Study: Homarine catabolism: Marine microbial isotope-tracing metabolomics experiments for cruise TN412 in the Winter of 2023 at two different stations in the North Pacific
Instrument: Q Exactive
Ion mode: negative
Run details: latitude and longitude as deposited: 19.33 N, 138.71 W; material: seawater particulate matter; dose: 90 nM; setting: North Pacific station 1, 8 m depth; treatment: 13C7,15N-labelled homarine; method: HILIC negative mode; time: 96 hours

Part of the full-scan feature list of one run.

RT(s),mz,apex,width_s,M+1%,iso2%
909,96.711,3.6e5,15,-,-
910,217.897,4.5e5,19,-,-
914,87.044,4.3e5,19,-,-
915,103.998,3.7e5,21,-,-
915,249.977,3.4e5,30,-,-
916,61.115,3.8e5,11,-,-
917,96.870,2.6e5,7,-,-
917,121.028,2.2e5,23,-,-
919,152.917,3.3e5,20,-,-
919,101.060,2.0e5,26,-,-
920,118.941,4.2e5,31,-,-
921,532.768,2.6e5,16,-,-
923,215.074,2.6e5,22,-,-
923,226.054,2.4e5,16,-,-
925,117.018,1.8e5,9,-,-
925,129.091,1.0e5,27,-,-
925,337.906,1.0e5,7,-,-
926,91.021,2.3e5,22,-,-
926,143.107,1.8e5,21,-,-
926,92.049,1.7e5,22,-,-
926,184.007,1.5e5,10,-,-
927,73.028,4.1e5,21,-,-
927,61.017,2.6e5,18,-,-
927,214.080,1.6e5,138,-,-
927,132.983,1.6e5,5,-,-
928,436.798,1.3e5,7,-,-
928,325.849,1.2e5,8,-,-
928,326.848,1.1e5,5,-,-
928,98.966,9.6e4,6,-,-
928,470.884,9.5e4,5,-,-
928,249.970,9.2e4,10,-,-
929,151.039,7.6e4,9,-,-
930,434.801,1.6e5,8,-,-
930,95.979,6.4e4,5,-,-
930,336.834,1.3e5,9,-,-
930,226.902,5.5e4,13,-,-
930,117.091,5.4e4,15,-,-
932,91.029,3.2e5,4,-,-
932,109.040,2.2e5,4,-,-
932,105.045,1.7e5,4,-,-
932,256.877,1.1e5,10,-,-
932,288.850,8.2e4,4,-,-
932,386.817,7.9e4,5,-,-
932,287.850,7.2e4,6,-,-
932,347.819,5.1e4,5,-,-
934,98.966,5.3e4,36,-,-
934,96.969,1.6e5,20,-,-
935,148.112,4.4e4,7,-,-
936,88.987,4.1e5,19,-,-
936,76.990,4.1e5,18,-,-
936,128.967,1.3e5,12,-,-
936,81.045,5.7e4,6,-,-
939,134.981,1.6e5,11,-,-
939,186.958,4.9e4,10,-,-
939,146.024,4.1e4,120,-,-
941,196.928,7.0e4,25,-,-
942,252.921,1.1e5,41,-,-
943,254.919,4.8e4,34,-,-
944,194.930,1.9e5,29,-,-
945,215.919,4.1e4,12,-,-
946,253.922,5.6e4,18,-,-
947,90.970,4.4e5,30,-,-
949,61.017,7.4e4,10,-,-
949,176.932,6.6e4,34,-,-
953,91.029,3.6e5,5,-,-
953,132.056,2.6e5,6,-,-
953,145.051,1.8e5,9,-,-
953,105.045,1.7e5,6,-,-
953,82.040,1.4e5,6,-,-
953,130.040,1.3e5,8,-,-
953,121.051,1.3e5,9,-,-
953,131.035,1.3e5,7,-,-
953,81.045,1.2e5,10,-,-
953,133.051,1.1e5,8,-,-
953,118.040,1.1e5,9,-,-
953,157.051,9.4e4,8,-,-
953,123.055,9.4e4,7,-,-
953,93.008,8.9e4,8,-,-
953,124.051,8.3e4,10,-,-
953,147.067,7.5e4,6,-,-
953,175.062,7.3e4,11,-,-
953,111.055,6.9e4,13,-,-
953,121.040,6.0e4,6,-,-
953,96.056,4.6e4,9,-,-
953,177.078,4.5e4,6,-,-
954,107.035,4.5e5,5,-,-
954,92.024,2.3e5,7,-,-
954,68.013,2.1e5,6,-,-
954,148.051,1.5e5,8,-,-
954,136.051,1.5e5,9,-,-
954,82.029,1.5e5,8,-,-
954,122.035,1.4e5,9,-,-
954,120.056,1.2e5,6,-,-
954,95.024,1.1e5,7,-,-
954,163.062,1.1e5,11,-,-
954,134.035,1.0e5,9,-,-
954,171.067,9.5e4,7,-,-
954,90.009,8.9e4,6,-,-
954,65.997,8.8e4,14,-,-
954,159.067,7.6e4,9,-,-
954,150.066,7.4e4,9,-,-
954,187.062,4.6e4,8,-,-
954,99.019,4.5e4,8,-,-
955,65.013,3.5e5,6,-,-
955,66.009,1.7e5,11,-,-
955,175.024,1.2e5,10,-,-
955,108.019,1.1e5,8,-,-
955,110.035,1.0e5,11,-,-
955,107.024,8.9e4,11,-,-
955,97.040,6.3e4,15,-,-
955,162.067,6.0e4,10,-,-
957,61.027,7.1e4,42,-,-
958,76.990,4.1e5,19,-,-
959,61.027,4.7e4,12,-,-
960,134.981,2.3e5,23,-,-
961,116.927,3.1e5,42,-,-
963,117.018,8.1e4,45,-,-
963,61.036,5.2e4,28,-,-
967,68.013,2.0e5,4,-,-
967,82.040,1.2e5,5,-,-
967,81.045,9.4e4,6,-,-
967,96.056,4.5e4,10,-,-
968,109.040,4.0e5,5,-,-
968,107.035,3.3e5,4,-,-
968,91.029,2.8e5,5,-,-
968,65.013,2.5e5,5,-,-
968,132.056,1.9e5,8,-,-
968,92.024,1.7e5,4,-,-
968,136.051,1.5e5,5,-,-
968,82.029,1.4e5,4,-,-
968,145.051,1.4e5,5,-,-
968,148.051,1.1e5,4,-,-
968,134.035,1.0e5,7,-,-
968,120.056,9.7e4,10,-,-
968,163.062,8.9e4,5,-,-
968,107.024,6.8e4,6,-,-
968,124.050,6.7e4,6,-,-
968,97.040,6.0e4,7,-,-
968,150.066,5.4e4,7,-,-
968,162.067,5.1e4,8,-,-
968,186.078,4.6e4,8,-,-
968,159.067,4.5e4,8,-,-
968,189.078,4.3e4,7,-,-
969,105.045,1.1e5,8,-,-
969,90.009,9.7e4,7,-,-
969,130.040,9.4e4,7,-,-
969,118.040,7.7e4,8,-,-
969,133.051,7.2e4,9,-,-
969,171.067,7.1e4,7,-,-
969,157.051,5.9e4,8,-,-
969,80.916,5.4e4,13,-,-
970,90.970,4.5e5,22,-,-
970,61.002,8.8e4,13,-,-
975,78.918,4.5e4,67,-,-
977,90.970,4.3e5,8,-,-
978,61.017,1.9e5,11,-,-
978,107.035,1.6e5,5,-,-
978,61.036,6.1e4,21,-,-
978,242.873,5.5e4,14,-,-
978,208.949,4.8e4,25,-,-
980,312.398,5.6e4,27,-,-
981,239.871,4.7e4,21,-,-
982,238.870,9.4e4,15,-,-
982,61.027,6.1e4,23,-,-
982,162.893,5.2e4,14,-,-
983,240.871,1.2e5,13,-,-
983,234.872,7.7e4,12,-,-
983,236.870,4.9e4,12,-,-
984,107.035,1.5e5,6,-,-
984,237.871,8.6e4,19,-,-
984,130.040,4.7e4,21,-,-
984,230.955,4.4e4,43,-,-
985,61.017,1.1e5,8,-,-
985,121.051,4.4e4,13,-,-
986,221.439,4.5e4,26,-,-
987,250.963,4.6e4,14,-,-
988,61.002,2.0e5,8,-,-
989,300.924,4.4e4,10,-,-
990,61.005,6.0e4,12,-,-
994,61.027,6.2e4,21,-,-
998,94.992,1.2e5,51,-,-
999,110.035,4.1e4,49,-,-
1004,132.056,1.3e5,5,-,-
1004,120.056,6.4e4,27,-,-
1004,130.040,6.2e4,7,-,-
1004,148.051,5.4e4,27,-,-
1004,99.019,4.9e4,43,-,-
1004,163.062,4.7e4,11,-,-
1004,257.423,4.6e4,7,-,-
1005,102.055,4.6e4,44,-,-
1005,134.960,4.2e4,69,-,-
1006,61.001,3.5e5,42,-,-
1006,141.001,8.5e4,30,-,-
1006,311.898,6.7e4,7,-,-
1007,61.036,6.6e4,68,-,-
1008,230.955,4.4e4,32,-,-
1009,61.115,1.7e5,53,-,-
1009,61.017,1.5e5,7,-,-
1009,81.045,4.6e4,45,-,-
1012,131.035,4.6e4,13,-,-
